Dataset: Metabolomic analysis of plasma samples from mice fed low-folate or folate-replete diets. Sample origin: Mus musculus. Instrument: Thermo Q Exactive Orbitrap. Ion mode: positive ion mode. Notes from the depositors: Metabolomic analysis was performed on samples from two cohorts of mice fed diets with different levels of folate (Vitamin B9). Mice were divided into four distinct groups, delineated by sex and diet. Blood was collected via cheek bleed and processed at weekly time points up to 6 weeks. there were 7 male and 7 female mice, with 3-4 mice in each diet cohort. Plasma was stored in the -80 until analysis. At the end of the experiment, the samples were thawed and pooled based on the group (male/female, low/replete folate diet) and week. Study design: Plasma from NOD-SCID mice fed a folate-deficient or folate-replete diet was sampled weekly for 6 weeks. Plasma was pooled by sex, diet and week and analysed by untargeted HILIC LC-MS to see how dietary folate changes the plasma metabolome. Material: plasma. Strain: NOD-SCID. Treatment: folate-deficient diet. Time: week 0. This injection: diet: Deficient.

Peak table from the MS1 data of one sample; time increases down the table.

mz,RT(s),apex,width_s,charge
144.094,329,4.0e5,18,-
130.159,330,7.0e5,14,-
239.994,331,1.8e5,14,-
144.090,331,1.0e5,12,-
241.992,331,9.1e4,8,-
326.843,332,2.8e5,21,-
84.080,332,2.0e5,8,-
121.072,333,7.4e5,8,-
130.159,333,6.3e5,10,-
322.847,333,4.2e5,22,-
186.185,333,1.8e5,18,-
405.199,333,1.6e5,40,-
413.778,333,1.5e5,11,-
256.097,333,1.1e5,23,-
144.110,335,3.5e5,16,-
132.096,335,3.5e5,13,-
146.109,335,2.8e5,17,-
144.056,336,4.6e5,12,-
84.080,336,2.4e5,6,-
215.035,336,1.3e5,21,-
248.170,337,2.8e5,180,-
223.033,337,1.3e5,15,-
303.968,337,1.2e5,11,-
184.068,337,1.1e5,7,-
314.207,337,1.1e5,9,-
873.776,337,9.8e4,17,-
140.071,338,4.8e5,19,-
217.097,338,1.4e5,26,-
258.108,338,1.3e5,22,-
521.329,338,1.0e5,15,-
610.105,338,9.8e4,13,-
411.779,338,9.3e4,13,-
275.196,339,3.5e5,10,-
221.035,339,3.2e5,13,-
515.316,339,2.1e5,17,-
445.164,339,1.9e5,47,-
89.618,339,1.4e5,13,-
261.121,339,1.4e5,9,-
101.071,339,1.0e5,12,-
144.058,340,3.9e5,6,-
85.076,340,2.6e5,6,-
87.093,340,1.6e5,14,-
796.523,340,1.3e5,35,-
258.094,340,9.9e4,13,-
144.096,342,8.9e5,15,-
132.096,342,7.3e5,8,-
324.845,342,6.1e5,21,-
145.099,342,5.2e5,17,-
321.041,342,4.0e5,16,-
235.050,342,3.8e5,15,-
132.143,342,3.7e5,5,-
132.063,342,3.3e5,9,-
399.019,342,2.6e5,14,-
146.060,342,2.0e5,20,-
144.111,342,1.8e5,8,-
132.110,342,1.8e5,8,-
146.118,342,1.5e5,17,-
94.065,342,1.4e5,13,-
163.087,342,9.7e4,14,-
192.065,343,7.6e5,19,-
514.312,343,6.1e5,20,-
144.149,343,3.9e5,9,-
136.076,343,3.1e5,19,-
176.066,343,2.0e5,23,-
430.154,343,1.9e5,13,-
324.110,343,1.3e5,13,-
206.140,343,1.1e5,12,-
174.055,343,9.9e4,14,-
138.116,344,8.0e5,16,-
528.246,344,2.6e5,9,-
237.048,344,1.7e5,14,-
419.133,344,1.7e5,9,-
120.044,344,1.3e5,9,-
320.045,344,1.1e5,17,-
219.170,345,1.0e6,10,1
217.068,345,8.3e5,18,-
370.233,345,3.3e5,25,1
316.086,345,2.8e5,14,-
231.074,345,2.4e5,15,-
424.198,345,2.0e5,12,-
414.177,345,2.0e5,8,-
508.132,345,1.2e5,10,-
92.082,345,9.6e4,23,-
85.028,346,9.1e5,6,-
132.097,346,7.8e5,13,-
207.170,346,5.3e5,10,-
173.129,346,4.3e5,17,-
294.154,346,4.0e5,37,-
116.107,346,2.8e5,16,-
136.022,346,2.0e5,188,-
792.588,346,1.5e5,13,-
84.508,346,1.2e5,20,-
280.121,346,1.1e5,14,-
215.139,346,9.2e4,13,-
361.139,346,8.9e4,10,-
676.207,347,3.9e5,28,-
132.141,347,3.5e5,13,-
310.130,347,2.5e5,13,-
87.175,347,1.4e5,18,-
763.593,347,1.2e5,12,-
